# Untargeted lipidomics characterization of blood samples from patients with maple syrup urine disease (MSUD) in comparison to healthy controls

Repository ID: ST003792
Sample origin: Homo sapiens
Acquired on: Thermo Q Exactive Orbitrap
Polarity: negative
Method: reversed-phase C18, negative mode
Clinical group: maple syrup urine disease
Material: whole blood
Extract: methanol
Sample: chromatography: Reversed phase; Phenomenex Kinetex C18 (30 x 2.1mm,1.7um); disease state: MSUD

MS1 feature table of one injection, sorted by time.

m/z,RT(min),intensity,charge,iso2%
870.8390,0.28,2.1e5,-,-
466.8704,0.28,2.0e5,-,-
984.7899,0.28,1.9e5,-,-
576.9082,0.28,1.8e5,-,-
494.8860,0.28,1.8e5,-,-
562.9386,0.28,1.7e5,-,-
422.9282,0.28,1.6e5,-,-
512.8768,0.28,1.4e5,-,-
610.8557,0.28,1.3e5,-,-
608.8356,0.28,1.2e5,-,-
564.8476,0.28,1.1e5,-,-
754.8903,0.28,1.1e5,-,-
422.8678,0.28,1.1e5,-,-
483.9341,0.28,1.0e5,-,-
430.8734,0.28,9.9e4,-,-
594.8814,0.28,9.9e4,-,-
592.8622,0.28,9.0e4,-,-
564.9758,0.28,7.9e4,-,-
458.9099,0.30,2.2e5,-,-
420.9328,0.30,2.1e5,-,-
474.8836,0.30,2.1e5,-,-
746.8529,0.30,2.1e5,-,-
818.8704,0.30,2.0e5,-,-
886.8144,0.30,2.0e5,-,-
428.8568,0.30,2.0e5,-,-
158.9692,0.30,2.0e5,-,-
510.8595,0.30,2.0e5,-,-
278.9291,0.30,1.9e5,-,-
810.8002,0.30,1.9e5,-,-
894.8851,0.30,1.9e5,-,-
964.7690,0.30,1.9e5,-,-
720.8936,0.30,1.8e5,-,-
720.8089,0.30,1.7e5,-,-
556.9438,0.30,1.7e5,-,-
392.8804,0.30,1.7e5,-,-
558.8844,0.30,1.7e5,-,-
990.8634,0.30,1.7e5,-,-
632.8176,0.30,1.6e5,-,-
772.8640,0.30,1.6e5,-,-
454.9180,0.30,1.5e5,-,-
360.9327,0.30,1.3e5,-,-
648.7912,0.30,1.3e5,-,-
127.0000,0.30,1.3e5,-,-
966.8169,0.30,1.2e5,-,-
482.8441,0.30,1.2e5,-,-
294.9031,0.30,1.2e5,-,-
634.9013,0.30,1.1e5,-,-
536.9217,0.30,1.1e5,-,-
384.8673,0.30,1.0e5,-,-
322.9555,0.32,1.7e5,-,-
604.8661,0.32,1.6e5,-,-
243.0751,0.32,1.4e5,-,-
338.9294,0.32,1.3e5,-,-
436.9066,0.32,1.3e5,-,-
518.9091,0.32,1.2e5,-,-
478.9831,0.32,1.1e5,-,-
306.9816,0.32,8.3e4,-,-
224.9779,0.32,7.4e4,-,-
502.9358,0.34,1.1e5,-,-
299.0024,0.34,1.0e5,-,-
283.0287,0.34,1.0e5,-,-
137.0708,0.34,9.2e4,-,-
396.9796,0.34,8.9e4,-,-
213.0852,0.34,8.4e4,-,-
130.0398,0.34,7.6e4,-,-
367.2126,0.34,7.5e4,-,-
165.0660,0.34,7.1e4,-,-
165.0909,0.34,6.7e4,-,-
131.0813,0.36,1.5e5,-,-
136.0391,0.36,1.3e5,-,-
190.0978,0.36,1.0e5,-,-
176.0821,0.36,1.0e5,-,-
181.0974,0.36,7.2e4,-,-
148.0505,0.36,7.2e4,-,-
212.1037,0.36,7.0e4,-,-
169.0973,0.36,6.7e4,-,-
269.1508,0.36,6.6e4,-,-
171.0667,0.36,6.4e4,-,-
229.1092,0.36,6.2e4,-,-
255.1351,0.36,5.9e4,-,-
159.0667,0.36,5.7e4,-,-
153.0659,0.36,5.7e4,-,-
211.1084,0.37,1.1e5,-,-
166.0976,0.37,7.4e4,-,-
564.2581,0.37,5.1e4,-,-
166.9741,0.37,4.7e4,-,-
203.0930,0.37,4.3e4,-,-
163.0609,0.37,3.2e4,-,-
612.1482,0.37,2.8e4,-,-
464.3016,0.38,6.3e4,-,-
271.9987,0.38,4.0e4,-,-
353.2336,0.38,2.6e4,-,-
467.2286,0.38,2.3e4,-,-
331.1301,0.38,2.1e4,-,-
346.9932,0.38,5.7e4,-,-
465.1354,0.38,4.4e4,-,-
419.2075,0.38,3.9e4,-,-
329.1146,0.38,3.2e4,-,-
241.1192,0.38,2.9e4,-,-
143.1065,0.39,1.5e5,-,-
